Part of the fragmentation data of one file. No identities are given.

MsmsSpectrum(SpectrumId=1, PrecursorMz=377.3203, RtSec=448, mz_array=[69.0700,81.0699,83.0855,149.1326,157.1013,159.1169,171.1169,253.1953,377.3202], intensity_array=[8,2,2,2,15,11,3,2,100])

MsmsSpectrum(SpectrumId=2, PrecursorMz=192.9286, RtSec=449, mz_array=[90.9334], intensity_array=[100])

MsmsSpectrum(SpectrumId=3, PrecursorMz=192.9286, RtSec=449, mz_array=[90.9334], intensity_array=[100])

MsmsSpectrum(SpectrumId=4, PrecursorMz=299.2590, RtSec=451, mz_array=[59.0134,299.2592], intensity_array=[38,100])

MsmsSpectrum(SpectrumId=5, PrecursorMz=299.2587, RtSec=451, mz_array=[99.9257,100.9335,112.9855,113.9261,114.9340,115.9206,116.9283,117.9284,118.9266,129.9755,132.9232,134.8944,144.9231,146.9657,180.9726,248.9600,299.2587], intensity_array=[15,8,45,5,5,90,100,11,3,7,4,4,17,17,4,6,4])

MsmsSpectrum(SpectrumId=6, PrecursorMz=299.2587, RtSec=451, mz_array=[59.0134,299.2588], intensity_array=[47,100])

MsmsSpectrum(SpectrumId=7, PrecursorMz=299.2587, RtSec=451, mz_array=[59.0133,299.2590], intensity_array=[40,100])

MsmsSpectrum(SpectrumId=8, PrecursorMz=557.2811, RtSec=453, mz_array=[81.0699,147.0805,157.1013,193.1011,257.0724,359.1556,377.1663,403.1454,421.1559], intensity_array=[9,29,7,14,51,11,100,30,80])

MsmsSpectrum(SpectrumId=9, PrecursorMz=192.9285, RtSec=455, mz_array=[99.9257,100.9335,112.9856,113.9261,114.9340,115.9206,116.9284,117.9285,129.9756,132.9233,134.8946,144.9233,146.9658,180.9729], intensity_array=[16,8,43,5,5,96,100,11,6,4,4,19,17,3])

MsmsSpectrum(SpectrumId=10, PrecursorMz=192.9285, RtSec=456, mz_array=[90.9334], intensity_array=[100])

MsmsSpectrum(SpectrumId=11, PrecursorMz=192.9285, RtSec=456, mz_array=[90.9334], intensity_array=[100])

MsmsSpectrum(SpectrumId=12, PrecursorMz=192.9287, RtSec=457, mz_array=[99.9258,100.9336,112.9857,113.9263,114.9341,115.9207,116.9285,117.9286,129.9757,132.9234,134.8946,144.9234,146.9659,180.9731], intensity_array=[16,8,42,5,6,93,100,12,6,4,4,19,15,4])

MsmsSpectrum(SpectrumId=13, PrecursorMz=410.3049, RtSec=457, mz_array=[81.0699,95.0856,109.1012,123.1169,149.1326,150.0551,190.0863,410.3054], intensity_array=[7,5,4,3,3,93,9,100])

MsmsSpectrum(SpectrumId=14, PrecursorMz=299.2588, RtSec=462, mz_array=[299.2589], intensity_array=[100])

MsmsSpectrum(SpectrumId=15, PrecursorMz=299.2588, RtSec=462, mz_array=[253.2538,299.2592], intensity_array=[23,100])

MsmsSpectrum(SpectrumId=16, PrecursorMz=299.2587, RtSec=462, mz_array=[253.2535,299.2589], intensity_array=[21,100])

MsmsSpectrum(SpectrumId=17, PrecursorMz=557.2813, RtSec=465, mz_array=[81.0699,147.0805,193.1013,257.0726,283.0516,359.1555,377.1663,403.1457,421.1560], intensity_array=[9,79,8,31,9,11,63,43,100])

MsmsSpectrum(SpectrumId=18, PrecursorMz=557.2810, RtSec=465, mz_array=[81.0699,147.0804,193.1011,257.0724,283.0515,359.1557,377.1662,403.1454,421.1559], intensity_array=[9,78,9,32,10,11,67,46,100])

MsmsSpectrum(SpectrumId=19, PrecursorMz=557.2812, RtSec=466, mz_array=[81.0699,147.0805,193.1013,257.0726,283.0517,359.1554,377.1665,403.1458,421.1562], intensity_array=[9,73,9,32,10,11,64,47,100])

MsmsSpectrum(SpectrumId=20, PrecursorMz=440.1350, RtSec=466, mz_array=[114.9340,115.9206,116.9284,117.9285,248.9601,353.1635,355.1579,356.1601,440.1350], intensity_array=[4,51,75,9,3,5,100,28,3])

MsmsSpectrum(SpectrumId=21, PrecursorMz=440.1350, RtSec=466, mz_array=[99.9257,115.9206,116.9284,355.1583,440.1355], intensity_array=[16,11,28,100,37])

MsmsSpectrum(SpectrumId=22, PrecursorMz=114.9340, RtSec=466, mz_array=[113.9262,114.9341], intensity_array=[65,100])

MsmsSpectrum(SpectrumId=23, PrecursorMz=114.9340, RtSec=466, mz_array=[97.9314,99.9258,114.9342], intensity_array=[18,4,100])

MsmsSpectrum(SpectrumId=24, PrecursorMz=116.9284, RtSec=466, mz_array=[99.9258,100.9259,116.9286], intensity_array=[19,1,100])

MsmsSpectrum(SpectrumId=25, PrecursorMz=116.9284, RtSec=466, mz_array=[99.9258,100.9259,116.9287], intensity_array=[19,1,100])

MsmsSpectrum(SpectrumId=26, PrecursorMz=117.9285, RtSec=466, mz_array=[100.9260,101.9240,117.9286], intensity_array=[18,2,100])

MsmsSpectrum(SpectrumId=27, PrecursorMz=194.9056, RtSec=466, mz_array=[113.9262,114.9341,115.9207,116.9285,117.9286], intensity_array=[3,5,62,100,11])

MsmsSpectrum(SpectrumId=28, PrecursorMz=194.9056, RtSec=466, mz_array=[130.9922,176.8949,194.9056], intensity_array=[9,30,100])

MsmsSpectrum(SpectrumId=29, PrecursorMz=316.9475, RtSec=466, mz_array=[113.9262,114.9341,115.9207,116.9285,117.9286,248.9602,316.9475], intensity_array=[3,5,62,100,11,4,4])

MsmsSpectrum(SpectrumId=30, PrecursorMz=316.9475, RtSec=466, mz_array=[112.9855,180.9727,248.9599], intensity_array=[100,13,5])

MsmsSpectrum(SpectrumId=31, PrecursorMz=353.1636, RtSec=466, mz_array=[97.9314,99.9258,113.9263,114.9342,115.9209,116.9286,341.1644,353.1646], intensity_array=[17,2,11,30,1,3,2,100])

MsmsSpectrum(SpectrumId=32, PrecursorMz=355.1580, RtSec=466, mz_array=[99.9258,115.9207,116.9285,355.1585], intensity_array=[15,10,30,100])

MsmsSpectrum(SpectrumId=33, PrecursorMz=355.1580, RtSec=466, mz_array=[99.9258,115.9208,116.9287,343.1585,355.1585], intensity_array=[20,13,35,2,100])

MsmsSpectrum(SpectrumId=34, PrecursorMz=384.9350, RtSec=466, mz_array=[112.9857,180.9731,248.9604], intensity_array=[100,19,30])

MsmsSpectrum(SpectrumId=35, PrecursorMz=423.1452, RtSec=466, mz_array=[99.9258,115.9207,116.9286,355.1584], intensity_array=[13,10,22,100])

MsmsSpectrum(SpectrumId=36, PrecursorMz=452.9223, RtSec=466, mz_array=[114.9341,115.9207,116.9285,117.9286,248.9602,353.1636,355.1580,356.1602,440.1354], intensity_array=[4,49,79,9,3,5,100,26,3])

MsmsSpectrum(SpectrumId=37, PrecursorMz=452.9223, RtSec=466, mz_array=[112.9857,180.9732,248.9606,316.9477], intensity_array=[100,31,66,45])

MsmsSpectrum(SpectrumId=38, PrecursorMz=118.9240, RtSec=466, mz_array=[113.9261,114.9339,115.9206,116.9283], intensity_array=[3,5,67,100])

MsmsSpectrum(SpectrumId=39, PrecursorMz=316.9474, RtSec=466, mz_array=[112.9854,180.9727], intensity_array=[100,13])

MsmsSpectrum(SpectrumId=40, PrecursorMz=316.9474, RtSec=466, mz_array=[112.9856,180.9729], intensity_array=[100,16])

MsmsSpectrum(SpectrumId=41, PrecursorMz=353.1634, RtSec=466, mz_array=[97.9313,99.9257,113.9262,114.9341,116.9285,309.1740,341.1640,353.1643], intensity_array=[15,1,10,28,2,1,2,100])

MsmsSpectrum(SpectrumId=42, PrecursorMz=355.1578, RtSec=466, mz_array=[99.9257,115.9207,116.9285,343.1584,355.1584], intensity_array=[22,14,36,1,100])

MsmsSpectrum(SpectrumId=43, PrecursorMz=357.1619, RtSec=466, mz_array=[114.9340,115.9206,116.9284,117.9285,248.9601,353.1635,355.1579], intensity_array=[4,51,75,9,3,5,100])

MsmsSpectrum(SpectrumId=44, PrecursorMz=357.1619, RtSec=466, mz_array=[99.9258,100.9259,101.9240,115.9207,116.9202,116.9281,117.9186,117.9281,118.9259,345.1595,357.1608], intensity_array=[6,5,7,3,3,7,4,9,11,1,100])

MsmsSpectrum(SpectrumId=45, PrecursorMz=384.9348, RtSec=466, mz_array=[160.9181,161.9134,248.9601,249.9635,316.9474,317.9505,384.9348], intensity_array=[8,18,100,4,85,5,51])

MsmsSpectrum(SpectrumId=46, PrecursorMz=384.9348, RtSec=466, mz_array=[112.9857,180.9731,248.9604], intensity_array=[100,20,30])

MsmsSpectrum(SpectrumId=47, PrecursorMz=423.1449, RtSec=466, mz_array=[99.9257,115.9206,116.9285,355.1583], intensity_array=[12,10,23,100])

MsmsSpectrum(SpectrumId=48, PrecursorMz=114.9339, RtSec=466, mz_array=[97.9313,99.9258,114.9341], intensity_array=[18,5,100])

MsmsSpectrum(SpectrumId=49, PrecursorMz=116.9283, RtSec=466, mz_array=[99.9257,100.9258,116.9285], intensity_array=[19,1,100])

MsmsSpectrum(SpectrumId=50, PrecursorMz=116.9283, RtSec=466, mz_array=[99.9257,100.9258,116.9285], intensity_array=[19,1,100])

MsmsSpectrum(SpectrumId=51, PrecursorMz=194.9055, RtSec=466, mz_array=[130.9925,176.8954,194.9060], intensity_array=[10,30,100])

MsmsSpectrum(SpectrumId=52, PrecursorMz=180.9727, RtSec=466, mz_array=[112.9856], intensity_array=[100])

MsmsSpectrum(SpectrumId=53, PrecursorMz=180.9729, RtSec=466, mz_array=[113.9262,114.9341,115.9207,116.9285,117.9286], intensity_array=[3,5,62,100,11])

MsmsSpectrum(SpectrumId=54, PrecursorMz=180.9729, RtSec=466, mz_array=[112.9857], intensity_array=[100])

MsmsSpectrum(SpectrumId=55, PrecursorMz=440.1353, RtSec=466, mz_array=[99.9258,115.9207,116.9285,355.1586,440.1359], intensity_array=[15,10,26,100,33])

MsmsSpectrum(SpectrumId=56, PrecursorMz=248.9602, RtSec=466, mz_array=[112.9857], intensity_array=[100])

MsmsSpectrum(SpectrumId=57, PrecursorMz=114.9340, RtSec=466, mz_array=[97.9312,99.9257,114.9340], intensity_array=[18,4,100])

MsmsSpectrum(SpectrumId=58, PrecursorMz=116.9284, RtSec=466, mz_array=[99.9258,100.9259,116.9286], intensity_array=[19,1,100])

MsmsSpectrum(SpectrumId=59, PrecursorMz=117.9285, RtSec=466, mz_array=[113.9261,114.9340,115.9206,117.9285], intensity_array=[5,8,100,17])

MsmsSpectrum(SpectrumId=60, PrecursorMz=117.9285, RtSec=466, mz_array=[100.9259,101.9240,117.9285], intensity_array=[19,2,100])

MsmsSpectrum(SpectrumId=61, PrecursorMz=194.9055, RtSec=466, mz_array=[130.9923,176.8950,194.9056], intensity_array=[8,29,100])

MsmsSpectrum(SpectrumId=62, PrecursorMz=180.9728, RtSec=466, mz_array=[112.9857], intensity_array=[100])

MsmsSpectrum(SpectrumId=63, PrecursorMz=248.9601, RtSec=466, mz_array=[113.9261,114.9340,115.9206,116.9284,117.9285,248.9601], intensity_array=[4,5,67,100,12,4])

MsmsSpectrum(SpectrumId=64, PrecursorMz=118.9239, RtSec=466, mz_array=[101.9239,118.9252], intensity_array=[10,100])

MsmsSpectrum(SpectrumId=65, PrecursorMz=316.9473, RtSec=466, mz_array=[112.9857,180.9730], intensity_array=[100,15])

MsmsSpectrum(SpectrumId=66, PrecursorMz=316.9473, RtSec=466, mz_array=[112.9856,180.9729], intensity_array=[100,14])

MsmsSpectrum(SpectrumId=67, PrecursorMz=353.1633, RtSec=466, mz_array=[97.9313,99.9258,113.9262,114.9340,116.9284,341.1641,353.1642], intensity_array=[16,1,10,28,2,2,100])

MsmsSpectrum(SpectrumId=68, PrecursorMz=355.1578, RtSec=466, mz_array=[99.9257,115.9206,116.9285,355.1582], intensity_array=[19,12,33,100])

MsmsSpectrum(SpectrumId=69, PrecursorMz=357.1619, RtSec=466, mz_array=[99.9257,100.9258,101.9240,115.9207,116.9204,116.9283,117.9188,117.9283,118.9259,313.1710,327.1499,345.1596,357.1609], intensity_array=[6,6,7,4,3,8,4,10,11,1,1,1,100])

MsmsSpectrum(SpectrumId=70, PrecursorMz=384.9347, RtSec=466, mz_array=[112.9857,180.9731,248.9603], intensity_array=[100,18,30])

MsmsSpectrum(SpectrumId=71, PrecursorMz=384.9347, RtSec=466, mz_array=[112.9855,180.9727,248.9597], intensity_array=[100,20,28])

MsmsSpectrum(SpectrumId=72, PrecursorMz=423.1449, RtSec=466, mz_array=[99.9257,115.9206,116.9284,355.1583], intensity_array=[13,10,23,100])

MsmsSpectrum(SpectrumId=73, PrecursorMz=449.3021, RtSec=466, mz_array=[90.9767,221.1751,226.1802,228.1958,244.1907,250.1777,251.1809,266.1726,393.2198,394.2232,395.2201,397.2155,408.3081,409.3114,410.3144,449.3022], intensity_array=[16,9,10,14,8,25,3,13,15,4,11,4,100,24,4,17])

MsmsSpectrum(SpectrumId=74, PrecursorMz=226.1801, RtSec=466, mz_array=[81.0699,95.0855,107.0854,131.0855,163.1481,173.1325,191.1429,209.1535,226.1803], intensity_array=[79,63,49,33,42,100,33,44,90])
